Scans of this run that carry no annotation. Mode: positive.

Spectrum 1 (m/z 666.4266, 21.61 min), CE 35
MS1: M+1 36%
**LARGE (over 30%)** 592.361
**MEDIUM (5 to 30%)** 574.391 648.301 606.306 545.269

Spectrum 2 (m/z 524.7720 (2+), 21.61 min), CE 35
**LARGE (over 30%)** 506.193 507.252 362.104
**MEDIUM (5 to 30%)** 488.403 343.164 434.270 514.115 574.458 163.348 412.624 456.821 277.816 199.206 438.913 313.931 662.384 325.315 459.530 512.620 409.663 449.464 517.341 481.109 740.311 304.172 209.015 372.171 423.412 440.240 516.109 703.108 380.601 355.476 427.026 464.641 187.193

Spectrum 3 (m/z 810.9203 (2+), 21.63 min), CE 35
**LARGE (over 30%)** 736.527 680.047
**MEDIUM (5 to 30%)** 1164.523 722.575 666.091 737.395 787.836 1165.501 793.177 1065.449 1221.514 788.600 680.882 727.652 1222.542 1066.554
**SMALL (up to 5%)** 994.505 801.717 794.047 1166.556 538.324 1358.588 456.213 728.501 723.471 995.538 439.184 308.246 780.135 671.201 555.388 1223.471 667.022 611.530 682.553 421.319

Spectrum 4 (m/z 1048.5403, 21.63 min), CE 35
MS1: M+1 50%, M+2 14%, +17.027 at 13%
**LARGE (over 30%)** 1030.384 1012.487
**MEDIUM (5 to 30%)** 592.424 412.266 430.339 574.328 916.452 886.323 435.331
**SMALL (up to 5%)** 754.400 898.531 394.379 868.484 724.440 914.608 735.644 897.832 546.581 706.434 1031.575 556.512 736.273 417.180

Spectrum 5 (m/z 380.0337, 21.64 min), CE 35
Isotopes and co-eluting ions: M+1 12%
**LARGE (over 30%)** 311.931

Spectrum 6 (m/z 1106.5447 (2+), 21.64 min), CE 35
**LARGE (over 30%)** 878.558 1025.528
**MEDIUM (5 to 30%)** 848.350 797.327 959.478 620.678 650.382 1046.399 1040.524 1755.622 767.632 1076.429 1722.365 848.985 1560.516 652.519 812.198 590.387 430.293 1266.458 944.720 490.221 877.882 701.281 539.348 731.363 1593.289 509.458 750.398 798.052 1088.536
**SMALL (up to 5%)** 1723.524 1299.517 1044.510 995.462 782.628

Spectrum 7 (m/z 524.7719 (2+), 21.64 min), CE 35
**LARGE (over 30%)** 506.205 507.146 515.426
**MEDIUM (5 to 30%)** 481.084 324.852 434.950 488.171 433.534 450.548 451.169 478.404 311.983 198.943 649.079 574.428 383.024 362.034 516.796 876.348 367.354 317.032 431.820 456.484 363.079 486.878 343.064 440.219 459.454 501.858 455.071 351.084 496.215 479.164 470.064 460.427 471.238

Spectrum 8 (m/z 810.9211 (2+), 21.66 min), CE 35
**LARGE (over 30%)** 736.550 680.055
**MEDIUM (5 to 30%)** 1164.500 787.836 722.544 793.157 666.557 737.380 1165.542 1221.498 788.542 665.864 1065.455 680.977
**SMALL (up to 5%)** 994.392 1222.670 801.728 1066.428 727.942 671.091 794.017 439.221 1166.619 995.432 456.068 727.302 308.363 723.477 714.708 421.308 780.433 538.251 1358.486 728.758 795.360 682.515

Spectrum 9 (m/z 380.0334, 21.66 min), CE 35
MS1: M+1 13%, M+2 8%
**LARGE (over 30%)** 311.943

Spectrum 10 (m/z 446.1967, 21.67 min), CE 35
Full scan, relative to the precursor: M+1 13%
**LARGE (over 30%)** 299.150
**MEDIUM (5 to 30%)** 428.219
**SMALL (up to 5%)** 317.092 325.041 353.122 196.174 308.207

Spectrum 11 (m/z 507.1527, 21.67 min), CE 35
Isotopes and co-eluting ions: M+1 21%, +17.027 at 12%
**LARGE (over 30%)** 489.201 325.014 163.125 342.107 470.877 484.801 488.303 425.886
**MEDIUM (5 to 30%)** 261.171 345.218 497.453 365.287 341.337 265.074 481.565 176.912 327.096 376.323 471.558 447.343 233.152 411.949 432.399 368.409 446.302 396.775 486.861 462.539 433.447 281.136 279.242 489.876 465.791 474.351 475.304 283.158

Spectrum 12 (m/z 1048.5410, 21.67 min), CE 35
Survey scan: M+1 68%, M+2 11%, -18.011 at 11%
**LARGE (over 30%)** 1030.393 1012.519 430.403
**MEDIUM (5 to 30%)** 412.450 592.513 574.392 916.399 886.391 754.498 394.428 898.401 1031.446 435.301 556.376
**SMALL (up to 5%)** 868.339 442.330 915.674 736.568 1002.677 853.449 546.596 887.573 486.544 538.599 609.407

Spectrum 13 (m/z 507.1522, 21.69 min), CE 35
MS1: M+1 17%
**LARGE (over 30%)** 163.122 489.435 488.809
**MEDIUM (5 to 30%)** 470.927 447.023 468.773 291.167 325.241 435.899 440.064 438.168 432.510 451.044 464.946 424.962 327.163 376.164 261.060 232.987 461.264 283.173 329.349 475.562 342.172 310.862 486.704 443.689 299.135 447.656 335.018 435.187 178.967 223.167 331.167 279.154 281.253

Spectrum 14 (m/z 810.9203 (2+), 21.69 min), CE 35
**LARGE (over 30%)** 736.259 737.006 679.798 680.427 788.089
**MEDIUM (5 to 30%)** 666.058 1164.525 1165.612 1221.451 723.119 722.406 1065.462 793.195 727.681 1222.504 994.407 1066.483 801.600
**SMALL (up to 5%)** 308.216 728.486 788.983 793.978 1166.631 681.578 456.161 626.284 671.125 764.239 1137.719 421.265 555.342 995.313 533.220 611.434 682.520 1136.556

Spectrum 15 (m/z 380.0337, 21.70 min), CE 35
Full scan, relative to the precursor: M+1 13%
**LARGE (over 30%)** 311.918
**SMALL (up to 5%)** 310.849

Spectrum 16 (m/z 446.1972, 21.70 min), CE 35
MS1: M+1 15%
**LARGE (over 30%)** 299.100
**MEDIUM (5 to 30%)** 428.206 317.067
**SMALL (up to 5%)** 325.023 353.185 308.189 196.157 179.051

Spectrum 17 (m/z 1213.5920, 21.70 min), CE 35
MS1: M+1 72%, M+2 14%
**LARGE (over 30%)** 862.294 930.694 1195.613 1108.313 1051.312 707.243 912.220 865.286
**MEDIUM (5 to 30%)** 726.205 975.349 727.302

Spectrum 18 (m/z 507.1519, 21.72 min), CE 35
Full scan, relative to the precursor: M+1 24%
**LARGE (over 30%)** 489.176
**MEDIUM (5 to 30%)** 442.241 353.411 344.978 447.082 334.123 471.149 324.947 359.114 498.161 446.422 490.468 461.199 381.149 386.210 246.941 378.271 261.124 479.459 283.137 275.089 462.999 303.083 249.135 395.256 321.035 291.219
**SMALL (up to 5%)** 445.239 423.234 317.176 206.987 342.193 361.201 264.984 309.087 280.873

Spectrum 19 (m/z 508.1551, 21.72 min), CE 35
**LARGE (over 30%)** 490.191 406.916
**MEDIUM (5 to 30%)** 266.187 425.160 163.046 283.138 272.823 240.060 457.131 416.180 337.327 203.049 354.921 463.022 304.320 448.020 491.266 346.132 476.313 477.803 435.143 324.779 188.138 254.277 343.253 282.246 405.234
**SMALL (up to 5%)** 467.256 380.362 463.896 164.005 308.049 419.439 383.080 291.275 195.092

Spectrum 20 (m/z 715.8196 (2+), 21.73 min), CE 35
**LARGE (over 30%)** 698.275 697.090 316.238 517.505 695.217 671.488 809.303 553.376 681.172 785.720 323.340 405.966 651.326 467.471 655.550 557.703 634.370 768.586 408.354 301.186 554.376 643.485 606.313 943.453 535.167
**MEDIUM (5 to 30%)** 584.069 786.982 536.667 291.283 432.426 521.090 672.232 654.216 552.283 570.366 580.163

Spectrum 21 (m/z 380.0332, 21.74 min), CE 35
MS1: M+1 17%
**LARGE (over 30%)** 311.958

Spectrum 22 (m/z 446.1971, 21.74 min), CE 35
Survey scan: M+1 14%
**LARGE (over 30%)** 299.141
**MEDIUM (5 to 30%)** 428.148 317.121
**SMALL (up to 5%)** 325.048 353.069 196.242 308.133 179.091 371.231

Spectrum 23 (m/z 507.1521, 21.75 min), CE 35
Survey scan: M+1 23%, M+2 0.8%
**LARGE (over 30%)** 489.206 345.203 249.193 463.217 163.103 447.329 362.234 261.145 369.126 461.165
**MEDIUM (5 to 30%)** 425.682 497.822 388.808 395.855 502.465 380.206 301.114 441.844 311.216 476.841 270.192 444.220 324.849 478.410 475.241 445.956 215.228 432.291 434.973 273.026 316.144 312.919 342.066 296.105 263.038 472.198

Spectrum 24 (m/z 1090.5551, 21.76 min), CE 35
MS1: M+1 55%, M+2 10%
**LARGE (over 30%)** 1030.409
**MEDIUM (5 to 30%)** 1072.570
**SMALL (up to 5%)** 412.452 898.487 574.497 1012.567 958.462 394.375 634.444 383.298 472.413

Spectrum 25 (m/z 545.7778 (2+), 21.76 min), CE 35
**LARGE (over 30%)** 271.267 527.404 501.349 655.720 384.422 383.218 525.056 365.074 589.565 564.721 253.401 479.526 525.821
**MEDIUM (5 to 30%)** 533.241 416.149 499.143 588.207 422.254 379.148 742.911 405.736 432.476 433.356 445.109 352.987 468.737 536.262 430.135 263.049 510.344 463.909 401.766 484.148 534.974 509.178 329.008

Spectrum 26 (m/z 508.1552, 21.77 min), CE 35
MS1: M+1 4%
**LARGE (over 30%)** 490.109
**MEDIUM (5 to 30%)** 355.219 273.167 454.408 460.164 249.227 346.415 487.560 464.136 491.008 252.075 326.400 486.671 298.958 472.579 328.192 317.270 304.244 305.006 188.067 476.262 330.412 427.224 489.174 349.428 201.194
**SMALL (up to 5%)** 367.725 429.733 318.960 261.256 362.242 344.323 280.206 255.072 166.982 314.311

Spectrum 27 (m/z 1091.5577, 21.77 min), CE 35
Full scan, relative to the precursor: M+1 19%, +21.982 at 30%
**LARGE (over 30%)** 1031.491
**MEDIUM (5 to 30%)** 1030.582 1073.431
**SMALL (up to 5%)** 899.447 413.434 412.283 1013.523 575.480 574.352 959.621 394.404

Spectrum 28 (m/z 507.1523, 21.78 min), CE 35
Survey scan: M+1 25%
**LARGE (over 30%)** 488.328 489.262 494.916 247.300 385.228 425.714
**MEDIUM (5 to 30%)** 460.095 464.682 163.196 424.435 376.091 274.210 381.659 461.457 497.766 337.274 426.361 428.381 432.391 422.418 414.428 291.157 193.016 479.549 232.895 345.305 435.311 305.188 246.153 490.159 361.052 308.877 325.174 228.251 371.223 478.548

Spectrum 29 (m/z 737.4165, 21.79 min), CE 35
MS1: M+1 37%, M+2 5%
**LARGE (over 30%)** 307.199 236.151 559.430 720.402 502.301
**MEDIUM (5 to 30%)** 485.305 719.391 541.334 235.196 250.257
**SMALL (up to 5%)** 721.511 542.347 289.284 308.355 722.470 431.257 324.289 503.370

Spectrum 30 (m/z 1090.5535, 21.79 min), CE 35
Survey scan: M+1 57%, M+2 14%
**LARGE (over 30%)** 1030.425
**MEDIUM (5 to 30%)** 1072.471
**SMALL (up to 5%)** 412.399 574.449 1012.522 898.497 958.480 394.420 634.484 472.419

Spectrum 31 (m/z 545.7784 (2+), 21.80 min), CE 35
**LARGE (over 30%)** 525.262 384.257 527.300 655.642 526.068
**MEDIUM (5 to 30%)** 528.197 253.266 383.148 242.272 373.174 501.472 271.201 736.349 491.306 583.473 497.833 481.211 509.126 498.945 504.822 416.468 492.215 534.739 206.795 433.284 178.153 404.822 554.199 533.252 485.459 366.221 446.932 458.028 195.365 483.830 364.255

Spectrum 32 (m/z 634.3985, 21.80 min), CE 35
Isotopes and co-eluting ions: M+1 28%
**LARGE (over 30%)** 574.335
**MEDIUM (5 to 30%)** 545.338
**SMALL (up to 5%)** 616.280 433.214 271.218

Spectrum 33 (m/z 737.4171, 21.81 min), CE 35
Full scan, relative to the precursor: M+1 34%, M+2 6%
**LARGE (over 30%)** 307.262 236.240 559.308 720.408 502.328
**MEDIUM (5 to 30%)** 485.251 541.398 719.420 250.192
**SMALL (up to 5%)** 721.520 503.272 289.320 324.358

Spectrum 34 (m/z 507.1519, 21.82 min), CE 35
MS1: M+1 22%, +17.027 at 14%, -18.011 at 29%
**LARGE (over 30%)** 489.248 345.409
**MEDIUM (5 to 30%)** 433.740 426.945 488.598 425.687 262.191 445.491 462.973 324.893 446.358 493.230 375.309 479.527 200.065 429.237 377.891 447.374 385.099 480.805 403.229 360.141 498.083 308.793 163.068 252.811 475.269 330.103 453.029 471.267 148.082 221.086 205.073 232.069 208.184 267.284

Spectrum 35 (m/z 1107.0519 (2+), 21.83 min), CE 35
**LARGE (over 30%)** 1722.551 878.565 1560.497 490.258 1076.692 652.373 1025.539 1266.377 430.480 592.469 1044.333 1723.586
**MEDIUM (5 to 30%)** 1040.624 848.609 1500.433 1046.349 767.471 797.465 1561.516 995.632 946.233 737.683 1206.415 1662.454 942.440 773.962 1062.624 959.684 1755.681 653.327 1593.622 882.490 1045.402 1590.581 1428.433 491.317

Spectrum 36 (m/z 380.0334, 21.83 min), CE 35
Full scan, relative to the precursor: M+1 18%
**LARGE (over 30%)** 311.952

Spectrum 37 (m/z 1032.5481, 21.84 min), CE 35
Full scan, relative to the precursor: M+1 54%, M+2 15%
**LARGE (over 30%)** 1014.469
**MEDIUM (5 to 30%)** 414.411 576.341 900.456 396.386
**SMALL (up to 5%)** 870.477 378.389 558.511 738.445 882.648 1015.411 852.364

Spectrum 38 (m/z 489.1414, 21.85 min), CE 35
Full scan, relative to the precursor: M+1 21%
**LARGE (over 30%)** 163.009 324.845
**MEDIUM (5 to 30%)** 471.304 181.122 428.494 307.109 429.368 415.091 165.148
**SMALL (up to 5%)** 145.138 309.213 373.988 290.898 424.075 443.075 470.369 308.036 453.303 435.328 326.067 418.813 369.062 359.065 445.752 340.290 461.342 255.164 441.179 467.531 226.759 473.662 414.188 345.050 319.131 335.290 455.247

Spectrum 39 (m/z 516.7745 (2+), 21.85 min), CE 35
**LARGE (over 30%)** 498.216 430.335 336.581 480.239 478.568 227.329 308.236 459.154
**MEDIUM (5 to 30%)** 395.783 708.076 499.121 361.880 460.196 457.240 359.310 345.021 451.891 257.248 304.986 843.564 354.454 340.536 414.538 637.285 206.362 352.074 707.191 470.650 353.321 482.328 228.250 484.071 387.263 453.964 355.377 224.923

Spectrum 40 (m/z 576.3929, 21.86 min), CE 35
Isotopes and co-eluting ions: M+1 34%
**LARGE (over 30%)** 558.398
**MEDIUM (5 to 30%)** 253.243
**SMALL (up to 5%)** 559.395 271.308 396.472 378.391 197.203

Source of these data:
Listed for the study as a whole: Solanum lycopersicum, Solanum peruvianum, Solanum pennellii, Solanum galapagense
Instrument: LTQ-FT (Thermo Fisher Scientific)
Run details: cultivar: LA3858; organism: Solanum peruvianum; tissue: fruit
Project: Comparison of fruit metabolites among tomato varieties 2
